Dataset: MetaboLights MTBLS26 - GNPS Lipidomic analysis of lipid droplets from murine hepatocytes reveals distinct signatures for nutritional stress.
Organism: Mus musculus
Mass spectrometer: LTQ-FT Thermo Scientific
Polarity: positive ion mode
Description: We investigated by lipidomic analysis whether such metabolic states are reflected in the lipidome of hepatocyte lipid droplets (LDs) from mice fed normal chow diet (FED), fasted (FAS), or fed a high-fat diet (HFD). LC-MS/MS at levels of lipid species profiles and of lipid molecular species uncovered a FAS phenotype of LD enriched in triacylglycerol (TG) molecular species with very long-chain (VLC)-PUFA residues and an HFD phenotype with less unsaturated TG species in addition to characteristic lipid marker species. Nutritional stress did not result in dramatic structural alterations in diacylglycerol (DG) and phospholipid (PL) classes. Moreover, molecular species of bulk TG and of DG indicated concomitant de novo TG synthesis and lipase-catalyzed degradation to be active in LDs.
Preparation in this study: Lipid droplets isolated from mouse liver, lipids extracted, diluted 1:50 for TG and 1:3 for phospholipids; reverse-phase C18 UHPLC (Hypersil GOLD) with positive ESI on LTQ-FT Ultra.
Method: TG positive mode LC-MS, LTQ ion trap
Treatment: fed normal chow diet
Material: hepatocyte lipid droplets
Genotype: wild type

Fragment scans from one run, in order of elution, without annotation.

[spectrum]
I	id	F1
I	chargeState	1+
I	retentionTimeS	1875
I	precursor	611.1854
221.035 (0.030)
222.236 (0.034)
267.061 (0.053)
268.040 (0.055)
281.139 (0.106)
282.042 (0.039)
354.409 (0.021)
355.033 (0.694)
355.986 (1.000)
371.997 (0.051)
489.056 (0.019)
542.791 (0.053)
578.054 (0.068)
592.763 (0.028)

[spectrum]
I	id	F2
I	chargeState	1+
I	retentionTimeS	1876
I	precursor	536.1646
220.997 (0.028)
280.983 (0.481)
297.140 (0.014)
467.738 (0.013)
468.972 (0.029)
476.824 (0.026)
502.941 (0.381)
517.680 (0.020)
518.771 (1.000)
519.377 (0.020)

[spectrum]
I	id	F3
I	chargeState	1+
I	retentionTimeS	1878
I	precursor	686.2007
267.038 (0.050)
341.129 (0.139)
341.910 (0.070)
342.952 (0.230)
355.130 (0.125)
356.084 (0.049)
357.026 (0.087)
359.736 (0.057)
429.015 (0.409)
430.021 (0.377)
430.924 (1.000)
617.836 (0.047)
618.896 (0.083)
665.730 (0.036)

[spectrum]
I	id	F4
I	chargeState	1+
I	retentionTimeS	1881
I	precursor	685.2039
222.194 (0.037)
295.313 (0.028)
324.815 (0.056)
341.075 (0.364)
342.056 (0.242)
355.055 (0.124)
356.130 (0.163)
359.280 (0.025)
359.899 (0.029)
428.936 (0.532)
430.073 (1.000)
577.636 (0.028)
616.599 (0.070)
667.869 (0.040)

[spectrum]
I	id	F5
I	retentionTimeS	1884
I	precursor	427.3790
111.139 (0.125)
129.061 (0.381)
185.223 (0.037)
214.959 (0.076)
251.313 (0.055)
268.223 (0.041)
269.049 (1.000)
287.082 (0.314)
296.958 (0.124)
315.056 (0.040)
333.407 (0.034)
358.999 (0.033)
381.118 (0.032)
409.416 (0.092)

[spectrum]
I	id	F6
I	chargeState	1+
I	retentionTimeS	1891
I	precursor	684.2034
207.227 (0.015)
221.145 (0.022)
267.054 (0.031)
280.985 (0.026)
295.037 (0.020)
325.007 (0.014)
340.999 (0.338)
354.960 (0.192)
428.968 (1.000)
444.952 (0.039)
616.230 (0.018)
651.075 (0.015)
666.843 (0.020)

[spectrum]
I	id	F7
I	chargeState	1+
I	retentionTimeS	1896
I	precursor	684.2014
266.922 (0.088)
281.207 (0.020)
340.968 (0.293)
355.055 (0.235)
358.961 (0.014)
428.921 (1.000)
666.641 (0.028)

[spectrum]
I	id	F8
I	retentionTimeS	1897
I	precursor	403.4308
243.137 (0.158)
258.047 (0.109)
267.310 (0.130)
272.217 (0.146)
298.230 (0.121)
328.956 (0.454)
357.024 (1.000)
358.818 (0.076)
359.681 (0.159)
360.716 (0.259)
362.101 (0.219)
370.818 (0.067)
382.909 (0.070)
385.026 (0.248)

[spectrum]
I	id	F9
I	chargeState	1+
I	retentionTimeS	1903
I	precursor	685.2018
221.184 (0.072)
281.053 (0.052)
285.768 (0.023)
341.066 (0.206)
341.968 (0.240)
355.062 (0.218)
356.174 (0.145)
358.191 (0.020)
371.825 (0.024)
429.000 (0.697)
429.999 (1.000)
616.787 (0.062)
651.414 (0.025)
667.944 (0.053)

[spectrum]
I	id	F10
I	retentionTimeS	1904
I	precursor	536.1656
221.120 (0.024)
281.001 (0.571)
296.944 (0.012)
502.820 (0.423)
518.078 (0.020)
518.782 (1.000)

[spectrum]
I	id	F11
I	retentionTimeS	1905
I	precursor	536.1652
221.119 (0.033)
281.008 (0.519)
298.852 (0.026)
502.875 (0.336)
518.730 (1.000)

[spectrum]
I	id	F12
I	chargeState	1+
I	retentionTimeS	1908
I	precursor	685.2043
221.259 (0.039)
267.094 (0.018)
268.276 (0.017)
281.199 (0.021)
341.066 (0.251)
341.992 (0.233)
355.130 (0.183)
356.131 (0.126)
358.835 (0.020)
428.908 (0.517)
429.997 (1.000)
445.965 (0.039)
616.915 (0.066)
668.051 (0.017)

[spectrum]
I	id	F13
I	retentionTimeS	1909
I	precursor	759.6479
220.957 (0.076)
250.003 (0.169)
281.129 (1.000)
282.086 (0.739)
298.772 (0.340)
341.137 (0.365)
342.137 (0.085)
355.138 (0.091)
428.955 (0.228)
429.945 (0.393)
502.833 (0.419)
503.870 (0.398)
691.697 (0.093)
709.368 (0.151)

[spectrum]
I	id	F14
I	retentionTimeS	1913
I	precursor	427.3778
111.150 (0.238)
129.115 (0.519)
141.162 (0.076)
147.166 (0.052)
228.955 (0.036)
251.190 (0.054)
268.882 (1.000)
280.997 (0.031)
287.112 (0.514)
315.093 (0.076)
359.871 (0.035)
366.683 (0.035)
381.080 (0.059)
409.082 (0.076)

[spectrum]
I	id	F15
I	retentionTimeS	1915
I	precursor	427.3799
129.103 (0.321)
146.962 (0.021)
185.071 (0.025)
251.273 (0.016)
268.913 (1.000)
280.982 (0.044)
286.970 (0.236)
291.025 (0.049)
314.961 (0.020)
358.744 (0.046)
360.010 (0.019)
380.806 (0.016)
385.826 (0.026)
409.240 (0.057)

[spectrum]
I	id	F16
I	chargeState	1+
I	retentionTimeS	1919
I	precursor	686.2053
220.952 (0.023)
267.092 (0.031)
281.036 (0.049)
340.936 (0.138)
342.119 (0.078)
343.096 (0.234)
355.051 (0.066)
356.185 (0.068)
357.014 (0.103)
428.903 (0.360)
430.064 (0.302)
431.067 (1.000)
624.589 (0.019)
669.462 (0.029)

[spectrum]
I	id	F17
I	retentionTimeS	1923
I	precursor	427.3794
111.152 (0.176)
129.062 (0.380)
141.116 (0.028)
251.082 (0.030)
268.939 (1.000)
287.124 (0.300)
315.135 (0.032)
358.865 (0.029)
360.066 (0.021)
366.906 (0.027)
367.838 (0.023)
381.069 (0.022)
406.982 (0.024)
409.343 (0.053)

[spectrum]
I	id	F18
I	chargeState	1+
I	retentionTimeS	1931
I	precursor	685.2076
206.960 (0.026)
251.133 (0.020)
264.872 (0.017)
268.831 (0.021)
282.027 (0.035)
295.318 (0.014)
341.019 (0.225)
342.157 (0.157)
354.962 (0.155)
356.102 (0.128)
429.021 (0.619)
429.930 (1.000)
504.314 (0.015)
667.482 (0.037)

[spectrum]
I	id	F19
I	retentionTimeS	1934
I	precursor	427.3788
129.036 (0.566)
141.185 (0.055)
147.051 (0.048)
248.857 (0.023)
251.100 (0.105)
264.806 (0.033)
268.858 (1.000)
287.078 (0.308)
315.194 (0.067)
358.911 (0.086)
360.068 (0.069)
367.066 (0.039)
381.088 (0.046)
409.413 (0.130)

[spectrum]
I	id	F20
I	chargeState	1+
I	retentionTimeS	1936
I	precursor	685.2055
221.031 (0.033)
222.163 (0.048)
266.990 (0.028)
341.097 (0.247)
342.095 (0.281)
355.078 (0.171)
356.051 (0.180)
428.983 (0.454)
430.035 (1.000)
446.195 (0.025)
502.832 (0.027)
504.006 (0.037)
625.943 (0.016)
667.366 (0.053)

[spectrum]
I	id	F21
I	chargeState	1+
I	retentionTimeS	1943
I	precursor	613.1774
221.276 (0.044)
268.002 (0.032)
269.028 (0.057)
282.092 (0.031)
283.098 (0.112)
284.134 (0.029)
340.129 (0.030)
355.058 (0.379)
356.051 (0.658)
357.034 (0.914)
357.987 (1.000)
371.095 (0.057)
384.958 (0.033)
577.503 (0.053)

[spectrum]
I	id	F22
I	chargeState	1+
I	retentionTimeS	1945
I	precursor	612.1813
221.120 (0.056)
223.065 (0.038)
267.015 (0.070)
268.004 (0.031)
269.138 (0.055)
281.107 (0.103)
283.159 (0.056)
354.984 (0.633)
355.995 (0.295)
357.032 (1.000)
357.718 (0.027)
543.754 (0.030)
578.823 (0.047)
594.168 (0.025)

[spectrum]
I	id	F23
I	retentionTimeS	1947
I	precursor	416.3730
242.963 (0.029)
257.238 (0.027)
271.132 (0.037)
318.137 (0.031)
327.126 (0.165)
327.931 (0.397)
328.953 (0.030)
347.894 (0.055)
356.044 (0.041)
370.325 (0.083)
371.098 (1.000)
397.002 (0.050)
398.037 (0.081)
399.178 (0.043)

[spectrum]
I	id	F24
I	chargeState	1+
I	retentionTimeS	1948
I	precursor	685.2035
221.254 (0.043)
222.075 (0.021)
267.033 (0.046)
340.951 (0.279)
342.071 (0.233)
355.120 (0.115)
356.081 (0.125)
358.784 (0.022)
429.003 (0.543)
429.952 (1.000)
446.153 (0.029)
489.995 (0.023)
510.823 (0.019)
616.903 (0.051)

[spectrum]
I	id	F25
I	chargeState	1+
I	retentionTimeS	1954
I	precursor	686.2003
341.048 (0.348)
342.051 (0.145)
343.102 (0.200)
355.031 (0.087)
356.187 (0.030)
357.104 (0.188)
386.080 (0.040)
429.054 (0.548)
430.036 (0.326)
431.037 (1.000)
445.037 (0.025)
470.133 (0.037)
505.095 (0.036)
617.902 (0.062)

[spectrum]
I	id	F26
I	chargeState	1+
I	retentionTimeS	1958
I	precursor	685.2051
207.196 (0.036)
267.203 (0.068)
325.044 (0.045)
341.165 (0.175)
342.038 (0.425)
355.149 (0.145)
356.109 (0.152)
371.904 (0.028)
428.948 (0.750)
430.027 (1.000)
577.540 (0.039)
616.805 (0.033)
638.777 (0.029)
667.827 (0.028)

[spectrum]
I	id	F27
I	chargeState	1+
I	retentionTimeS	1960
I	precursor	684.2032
207.193 (0.014)
221.167 (0.063)
267.020 (0.060)
281.034 (0.055)
340.985 (0.290)
355.048 (0.160)
428.964 (1.000)
445.124 (0.014)

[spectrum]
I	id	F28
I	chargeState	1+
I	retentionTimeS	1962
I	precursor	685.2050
206.996 (0.021)
221.055 (0.045)
222.037 (0.050)
282.059 (0.084)
286.140 (0.022)
340.953 (0.194)
341.942 (0.354)
355.031 (0.219)
356.098 (0.217)
428.929 (0.644)
429.866 (1.000)
532.771 (0.022)
563.999 (0.027)
616.909 (0.030)

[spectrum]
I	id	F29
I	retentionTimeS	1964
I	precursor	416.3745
255.946 (0.239)
257.859 (0.043)
259.081 (0.081)
270.797 (0.084)
327.014 (0.224)
327.972 (0.401)
328.950 (0.093)
347.991 (0.146)
355.820 (0.059)
369.827 (0.119)
370.417 (0.191)
371.109 (1.000)
397.959 (0.044)
399.287 (0.127)

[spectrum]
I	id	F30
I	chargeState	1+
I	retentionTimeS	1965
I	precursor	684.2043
207.047 (0.022)
266.924 (0.049)
281.104 (0.038)
295.003 (0.019)
341.025 (0.261)
355.069 (0.174)
428.931 (1.000)
666.781 (0.013)

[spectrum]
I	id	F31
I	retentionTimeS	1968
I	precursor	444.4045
127.138 (0.095)
221.135 (0.080)
231.140 (0.101)
254.950 (0.089)
283.051 (0.067)
283.818 (0.034)
297.909 (0.045)
318.727 (0.036)
376.030 (0.476)
376.857 (0.103)
398.243 (0.298)
399.091 (0.042)
403.079 (0.203)
427.059 (1.000)

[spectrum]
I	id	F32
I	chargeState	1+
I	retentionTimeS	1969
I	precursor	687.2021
342.052 (0.080)
343.083 (0.475)
344.137 (0.261)
355.132 (0.082)
356.876 (0.227)
358.046 (0.083)
429.952 (0.346)
430.466 (0.114)
431.007 (0.530)
432.105 (1.000)
534.688 (0.062)
535.225 (0.111)
618.495 (0.070)
619.636 (0.163)

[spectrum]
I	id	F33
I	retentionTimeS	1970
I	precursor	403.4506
250.990 (0.132)
256.861 (0.068)
266.863 (0.107)
293.909 (0.032)
334.922 (1.000)
340.909 (0.044)
343.373 (0.161)
357.142 (0.093)
359.778 (0.084)
362.076 (0.270)
379.947 (0.099)
382.966 (0.084)
385.202 (0.299)
386.364 (0.032)

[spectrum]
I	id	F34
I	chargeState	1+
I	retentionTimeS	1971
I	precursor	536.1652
221.099 (0.023)
280.971 (0.577)
296.789 (0.011)
298.722 (0.034)
502.810 (0.386)
518.701 (1.000)
519.254 (0.148)

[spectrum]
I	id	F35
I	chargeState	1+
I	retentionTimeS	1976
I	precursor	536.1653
221.122 (0.033)
281.006 (0.565)
298.876 (0.049)
502.774 (0.325)
503.322 (0.043)
518.071 (0.029)
518.783 (1.000)

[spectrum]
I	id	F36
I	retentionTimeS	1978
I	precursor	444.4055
231.140 (0.087)
280.956 (0.115)
281.994 (0.158)
284.045 (0.094)
290.727 (0.044)
297.327 (0.133)
298.138 (0.081)
358.818 (0.056)
384.962 (0.119)
397.921 (0.493)
403.231 (0.145)
426.326 (0.119)
427.209 (1.000)
435.412 (0.191)

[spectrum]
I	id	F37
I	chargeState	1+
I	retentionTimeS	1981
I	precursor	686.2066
267.086 (0.046)
283.053 (0.021)
341.091 (0.198)
342.041 (0.118)
343.060 (0.240)
355.107 (0.125)
355.962 (0.110)
357.158 (0.155)
359.409 (0.023)
361.018 (0.042)
428.908 (0.405)
429.930 (0.301)
430.990 (1.000)
668.681 (0.022)

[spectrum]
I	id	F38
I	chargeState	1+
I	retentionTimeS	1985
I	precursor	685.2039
207.267 (0.016)
267.060 (0.046)
268.100 (0.026)
341.054 (0.296)
341.927 (0.226)
354.932 (0.094)
356.081 (0.134)
359.737 (0.018)
371.833 (0.026)
428.947 (0.433)
429.945 (1.000)
524.855 (0.011)
616.362 (0.034)
638.708 (0.019)

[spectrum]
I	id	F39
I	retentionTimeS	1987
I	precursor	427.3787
111.151 (0.275)
129.168 (0.653)
141.114 (0.071)
147.189 (0.033)
185.177 (0.035)
268.742 (1.000)
269.309 (0.597)
275.083 (0.066)
287.026 (0.484)
315.182 (0.044)
358.972 (0.158)
380.803 (0.104)
385.833 (0.036)
409.370 (0.201)

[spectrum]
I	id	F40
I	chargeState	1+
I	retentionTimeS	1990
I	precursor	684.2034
221.048 (0.027)
267.088 (0.035)
281.018 (0.030)
295.061 (0.015)
341.037 (0.230)
354.978 (0.188)
358.444 (0.026)
428.947 (1.000)
444.945 (0.032)
488.773 (0.020)

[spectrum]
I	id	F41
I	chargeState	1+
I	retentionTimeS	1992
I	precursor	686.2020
267.041 (0.051)
268.955 (0.034)
341.122 (0.338)
342.045 (0.097)
343.017 (0.236)
355.099 (0.172)
356.009 (0.158)
357.122 (0.213)
360.992 (0.038)
428.982 (0.480)
429.829 (0.385)
430.999 (1.000)
445.451 (0.036)
668.557 (0.109)

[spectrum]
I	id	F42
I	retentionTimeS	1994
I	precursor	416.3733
256.040 (0.059)
258.078 (0.034)
279.952 (0.014)
326.994 (0.082)
327.922 (0.193)
328.980 (0.032)
348.049 (0.110)
355.859 (0.018)
359.350 (0.027)
370.128 (0.019)
370.941 (1.000)
373.684 (0.016)
399.169 (0.104)

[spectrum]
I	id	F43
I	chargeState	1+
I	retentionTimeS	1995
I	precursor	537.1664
221.055 (0.021)
281.036 (0.244)
281.978 (0.257)
416.018 (0.014)
468.865 (0.038)
502.995 (0.016)
503.868 (0.291)
519.747 (1.000)

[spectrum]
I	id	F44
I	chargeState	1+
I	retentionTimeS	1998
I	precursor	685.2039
267.033 (0.053)
268.033 (0.050)
281.009 (0.061)
325.142 (0.041)
341.100 (0.352)
341.926 (0.392)
355.057 (0.202)
356.019 (0.244)
359.869 (0.066)
428.985 (0.683)
429.929 (1.000)
616.810 (0.037)
638.574 (0.024)
667.997 (0.029)

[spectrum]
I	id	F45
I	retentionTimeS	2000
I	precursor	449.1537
158.904 (0.027)
235.088 (0.019)
236.113 (1.000)
289.001 (0.110)
302.919 (0.064)
380.869 (0.014)
390.075 (0.030)
402.677 (0.035)
403.945 (0.036)
406.768 (0.014)
407.868 (0.013)
419.814 (0.020)
431.353 (0.017)
432.945 (0.132)

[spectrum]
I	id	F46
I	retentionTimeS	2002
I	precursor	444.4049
215.227 (0.130)
231.136 (0.155)
283.916 (0.234)
294.129 (0.122)
298.081 (0.332)
308.956 (0.119)
356.957 (0.187)
375.801 (0.333)
376.457 (0.336)
377.044 (0.281)
398.047 (0.171)
399.018 (0.971)
426.422 (0.284)
427.332 (1.000)

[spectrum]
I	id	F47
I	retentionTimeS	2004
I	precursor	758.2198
179.217 (0.048)
206.953 (0.061)
265.113 (0.168)
281.144 (1.000)
298.374 (0.092)
341.022 (0.184)
355.051 (0.126)
415.064 (0.179)
429.035 (0.438)
442.319 (0.044)
502.910 (0.528)
589.415 (0.040)
600.364 (0.020)
622.008 (0.076)

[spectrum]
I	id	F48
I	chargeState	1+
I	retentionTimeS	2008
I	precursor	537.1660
221.141 (0.016)
222.228 (0.028)
281.012 (0.201)
282.007 (0.302)
469.033 (0.020)
491.126 (0.011)
503.851 (0.426)
519.716 (1.000)
520.229 (0.130)

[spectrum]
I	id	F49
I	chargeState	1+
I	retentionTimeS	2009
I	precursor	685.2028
265.039 (0.018)
267.139 (0.063)
295.186 (0.038)
325.957 (0.016)
341.010 (0.197)
341.979 (0.207)
355.023 (0.122)
356.083 (0.179)
358.382 (0.026)
428.879 (0.456)
429.947 (1.000)
534.597 (0.018)
616.642 (0.059)
667.968 (0.036)

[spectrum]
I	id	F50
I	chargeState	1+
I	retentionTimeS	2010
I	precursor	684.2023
207.152 (0.021)
221.154 (0.020)
267.038 (0.038)
281.107 (0.035)
325.178 (0.011)
340.963 (0.312)
355.062 (0.186)
428.944 (1.000)
429.496 (0.027)
445.109 (0.032)
502.968 (0.018)
510.915 (0.014)
615.992 (0.011)
666.793 (0.012)

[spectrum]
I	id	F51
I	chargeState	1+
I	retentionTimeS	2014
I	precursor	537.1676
221.231 (0.025)
281.000 (0.259)
281.990 (0.316)
298.722 (0.017)
299.693 (0.013)
468.882 (0.076)
503.186 (0.027)
503.918 (0.384)
516.918 (0.014)
518.700 (0.041)
519.772 (1.000)
520.303 (0.076)

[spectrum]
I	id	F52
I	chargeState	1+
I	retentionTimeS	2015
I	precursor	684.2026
207.167 (0.033)
267.048 (0.027)
281.028 (0.046)
341.037 (0.366)
355.056 (0.257)
358.715 (0.011)
428.924 (1.000)
444.986 (0.043)
547.727 (0.028)
615.729 (0.014)
665.755 (0.013)
666.539 (0.015)

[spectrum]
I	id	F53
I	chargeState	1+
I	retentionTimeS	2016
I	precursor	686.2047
221.074 (0.073)
325.109 (0.045)
341.013 (0.220)
342.029 (0.204)
343.111 (0.222)
355.096 (0.118)
356.059 (0.089)
357.060 (0.199)
360.280 (0.056)
429.021 (0.377)
429.976 (0.534)
430.909 (1.000)
639.831 (0.038)
668.988 (0.038)

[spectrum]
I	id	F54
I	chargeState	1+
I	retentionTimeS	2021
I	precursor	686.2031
223.182 (0.037)
269.169 (0.035)
340.994 (0.128)
342.116 (0.208)
343.051 (0.351)
355.051 (0.240)
356.131 (0.093)
356.937 (0.116)
358.312 (0.049)
360.075 (0.058)
429.093 (0.557)
429.971 (0.375)
430.986 (1.000)
468.010 (0.039)

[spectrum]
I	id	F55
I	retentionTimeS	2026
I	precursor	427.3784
129.159 (0.333)
185.091 (0.059)
251.163 (0.041)
264.995 (0.090)
268.943 (1.000)
279.059 (0.030)
287.116 (0.374)
358.824 (0.090)
359.672 (0.026)
367.018 (0.047)
380.743 (0.021)
382.998 (0.017)
385.850 (0.017)
409.371 (0.121)

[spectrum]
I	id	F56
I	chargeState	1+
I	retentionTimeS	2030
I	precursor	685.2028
221.123 (0.037)
267.035 (0.020)
268.278 (0.042)
282.175 (0.035)
295.043 (0.019)
340.928 (0.321)
342.009 (0.211)
355.130 (0.123)
356.114 (0.135)
428.973 (0.583)
429.965 (1.000)
445.798 (0.049)
558.980 (0.027)
616.733 (0.025)

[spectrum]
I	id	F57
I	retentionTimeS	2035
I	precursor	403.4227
226.960 (0.099)
250.976 (0.417)
253.052 (0.267)
259.315 (0.101)
267.032 (0.081)
314.137 (0.073)
320.902 (0.195)
334.958 (1.000)
335.683 (0.111)
349.396 (0.105)
356.933 (0.377)
359.961 (0.101)
384.789 (0.468)
386.071 (0.499)

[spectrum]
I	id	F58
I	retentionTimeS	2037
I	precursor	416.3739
256.138 (0.018)
281.226 (0.027)
297.091 (0.011)
327.054 (0.024)
328.020 (0.308)
328.985 (0.135)
346.727 (0.012)
347.914 (0.074)
348.928 (0.042)
355.952 (0.033)
356.864 (0.018)
370.931 (1.000)
398.046 (0.017)
399.176 (0.062)

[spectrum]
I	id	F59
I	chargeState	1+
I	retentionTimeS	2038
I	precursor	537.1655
221.059 (0.023)
281.016 (0.216)
282.110 (0.253)
298.217 (0.021)
299.154 (0.015)
299.898 (0.022)
490.795 (0.021)
503.346 (0.049)
503.919 (0.383)
519.755 (1.000)

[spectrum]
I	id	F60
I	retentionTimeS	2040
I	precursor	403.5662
250.949 (0.080)
253.225 (0.079)
254.965 (0.060)
256.129 (0.067)
258.010 (0.116)
266.865 (0.075)
304.319 (0.058)
314.773 (0.079)
334.953 (1.000)
336.043 (0.049)
356.962 (0.306)
357.772 (0.065)
385.323 (0.073)
385.991 (0.182)

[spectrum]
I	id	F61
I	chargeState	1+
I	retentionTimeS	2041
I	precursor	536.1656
221.055 (0.029)
280.999 (0.475)
502.848 (0.406)
518.768 (1.000)

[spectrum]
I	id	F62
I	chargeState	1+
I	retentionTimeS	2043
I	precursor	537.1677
222.133 (0.014)
281.007 (0.266)
282.031 (0.307)
298.256 (0.017)
342.072 (0.012)
468.819 (0.024)
502.951 (0.019)
504.017 (0.298)
518.583 (0.026)
519.755 (1.000)

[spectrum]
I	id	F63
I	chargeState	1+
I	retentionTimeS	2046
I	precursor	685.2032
221.232 (0.039)
267.043 (0.068)
268.096 (0.053)
281.027 (0.045)
341.054 (0.321)
342.060 (0.368)
355.120 (0.117)
355.976 (0.181)
428.889 (0.749)
429.975 (1.000)
446.040 (0.052)
503.801 (0.047)
616.553 (0.042)
650.441 (0.032)

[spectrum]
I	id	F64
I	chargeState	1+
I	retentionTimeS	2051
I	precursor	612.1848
221.131 (0.030)
267.040 (0.043)
268.007 (0.033)
269.026 (0.062)
281.095 (0.065)
283.101 (0.086)
354.981 (0.584)
355.964 (0.324)
357.108 (1.000)
371.181 (0.026)
371.993 (0.020)
372.935 (0.089)
578.994 (0.024)
594.631 (0.026)

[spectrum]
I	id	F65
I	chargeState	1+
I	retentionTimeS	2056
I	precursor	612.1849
221.098 (0.063)
221.950 (0.022)
267.043 (0.085)
268.095 (0.025)
269.071 (0.071)
281.093 (0.057)
283.139 (0.052)
354.988 (0.519)
356.011 (0.351)
356.983 (1.000)
373.022 (0.050)
491.061 (0.023)
543.776 (0.031)
578.916 (0.030)

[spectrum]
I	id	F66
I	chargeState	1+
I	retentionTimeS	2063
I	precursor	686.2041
207.132 (0.037)
282.894 (0.033)
340.950 (0.196)
341.806 (0.042)
343.014 (0.170)
354.893 (0.078)
356.078 (0.034)
357.079 (0.193)
358.726 (0.024)
428.995 (0.433)
430.044 (0.337)
430.917 (1.000)
444.875 (0.027)
617.720 (0.068)

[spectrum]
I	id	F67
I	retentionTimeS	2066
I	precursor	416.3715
255.036 (0.027)
256.103 (0.060)
303.167 (0.051)
326.979 (0.082)
327.974 (0.228)
342.068 (0.072)
347.914 (0.090)
349.066 (0.051)
369.931 (0.122)
370.968 (1.000)
374.888 (0.065)
381.094 (0.038)
398.051 (0.033)
398.987 (0.048)

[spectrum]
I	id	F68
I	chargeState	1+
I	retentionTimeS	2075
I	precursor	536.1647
221.131 (0.028)
280.986 (0.446)
296.994 (0.011)
298.753 (0.047)
502.867 (0.314)
518.171 (0.048)
518.787 (1.000)

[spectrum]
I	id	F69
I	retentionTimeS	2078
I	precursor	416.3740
203.114 (0.110)
256.082 (0.038)
280.995 (0.045)
327.771 (0.260)
329.176 (0.072)
331.732 (0.038)
341.141 (0.031)
341.910 (0.044)
345.873 (0.025)
356.932 (0.067)
369.948 (0.059)
371.102 (1.000)
375.224 (0.041)
399.256 (0.148)

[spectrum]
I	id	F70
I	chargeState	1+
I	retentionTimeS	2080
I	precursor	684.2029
221.190 (0.071)
250.899 (0.011)
267.145 (0.045)
280.946 (0.022)
324.998 (0.034)
340.954 (0.373)
354.984 (0.214)
358.688 (0.030)
428.935 (1.000)
615.714 (0.011)
666.716 (0.015)

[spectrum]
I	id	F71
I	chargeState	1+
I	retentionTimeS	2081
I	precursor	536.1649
221.069 (0.022)
281.016 (0.488)
296.977 (0.012)
298.857 (0.016)
502.860 (0.382)
518.015 (0.029)
518.772 (1.000)

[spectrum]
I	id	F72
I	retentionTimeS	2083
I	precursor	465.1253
171.188 (0.484)
250.973 (0.069)
302.763 (0.042)
304.994 (0.053)
320.074 (0.091)
343.046 (0.033)
396.663 (0.097)
397.822 (0.089)
418.933 (0.300)
420.043 (0.037)
420.950 (0.029)
446.447 (0.068)
447.272 (0.051)
448.012 (1.000)

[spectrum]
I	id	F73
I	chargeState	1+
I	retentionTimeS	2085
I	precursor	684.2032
206.998 (0.010)
221.170 (0.043)
267.012 (0.066)
281.135 (0.075)
325.006 (0.014)
341.025 (0.428)
355.024 (0.262)
358.910 (0.033)
370.865 (0.015)
428.968 (1.000)
445.001 (0.012)
615.848 (0.019)
666.955 (0.022)

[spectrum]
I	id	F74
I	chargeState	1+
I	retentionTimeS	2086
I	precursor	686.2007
207.091 (0.058)
208.816 (0.038)
268.901 (0.039)
281.072 (0.043)
341.035 (0.203)
342.052 (0.100)
343.059 (0.124)
357.081 (0.111)
428.955 (0.500)
429.944 (0.384)
430.979 (1.000)
446.960 (0.052)
504.298 (0.047)
668.901 (0.044)

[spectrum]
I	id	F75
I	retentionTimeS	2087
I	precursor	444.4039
221.045 (0.072)
221.830 (0.266)
309.000 (0.036)
321.182 (0.028)
344.954 (0.064)
355.727 (0.033)
375.777 (0.091)
376.911 (0.332)
396.141 (0.091)
397.991 (0.132)
399.288 (0.137)
427.186 (1.000)
435.502 (0.085)

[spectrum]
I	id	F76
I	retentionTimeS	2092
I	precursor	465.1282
250.731 (0.086)
302.932 (0.088)
304.971 (0.148)
318.865 (0.027)
362.000 (0.016)
406.912 (0.050)
409.218 (0.037)
418.998 (0.349)
445.000 (0.013)
447.050 (0.322)
447.945 (1.000)

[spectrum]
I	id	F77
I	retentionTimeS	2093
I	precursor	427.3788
185.223 (0.033)
248.946 (0.024)
251.136 (0.079)
266.948 (0.014)
268.927 (1.000)
287.011 (0.473)
290.951 (0.031)
314.973 (0.046)
317.230 (0.016)
358.900 (0.081)
359.914 (0.014)
366.906 (0.045)
381.030 (0.035)
409.383 (0.060)

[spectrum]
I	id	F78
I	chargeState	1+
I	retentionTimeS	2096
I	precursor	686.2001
221.172 (0.053)
223.141 (0.039)
266.909 (0.039)
341.035 (0.173)
341.998 (0.067)
342.952 (0.268)
355.095 (0.205)
357.311 (0.053)
428.905 (0.453)
429.936 (0.265)
431.028 (1.000)
617.814 (0.060)
625.550 (0.030)
668.919 (0.108)

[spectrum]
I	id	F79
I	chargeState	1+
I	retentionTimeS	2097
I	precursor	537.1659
281.064 (0.226)
282.096 (0.305)
298.100 (0.028)
299.186 (0.021)
299.824 (0.010)
322.813 (0.016)
490.912 (0.018)
503.177 (0.015)
503.839 (0.394)
519.805 (1.000)

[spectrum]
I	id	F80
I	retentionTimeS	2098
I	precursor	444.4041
221.188 (0.179)
222.125 (0.093)
231.104 (0.169)
281.996 (0.199)
283.776 (0.088)
309.083 (0.152)
356.083 (0.255)
376.884 (0.272)
399.957 (0.111)
401.676 (0.103)
402.994 (0.245)
420.218 (0.088)
425.141 (0.094)
427.074 (1.000)

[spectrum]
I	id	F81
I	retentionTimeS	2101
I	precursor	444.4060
222.137 (0.050)
268.953 (0.069)
283.912 (0.100)
289.322 (0.057)
298.043 (0.085)
318.143 (0.063)
361.101 (0.129)
375.921 (0.174)
376.862 (0.240)
383.455 (0.034)
386.182 (0.033)
397.763 (0.174)
407.776 (0.072)
427.071 (1.000)

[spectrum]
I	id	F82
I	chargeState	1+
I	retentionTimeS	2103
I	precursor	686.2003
221.212 (0.052)
267.064 (0.093)
283.087 (0.030)
341.007 (0.251)
341.910 (0.116)
343.103 (0.290)
355.083 (0.089)
356.003 (0.112)
357.109 (0.224)
428.918 (0.410)
430.085 (0.448)
430.948 (1.000)
617.830 (0.052)
652.352 (0.040)
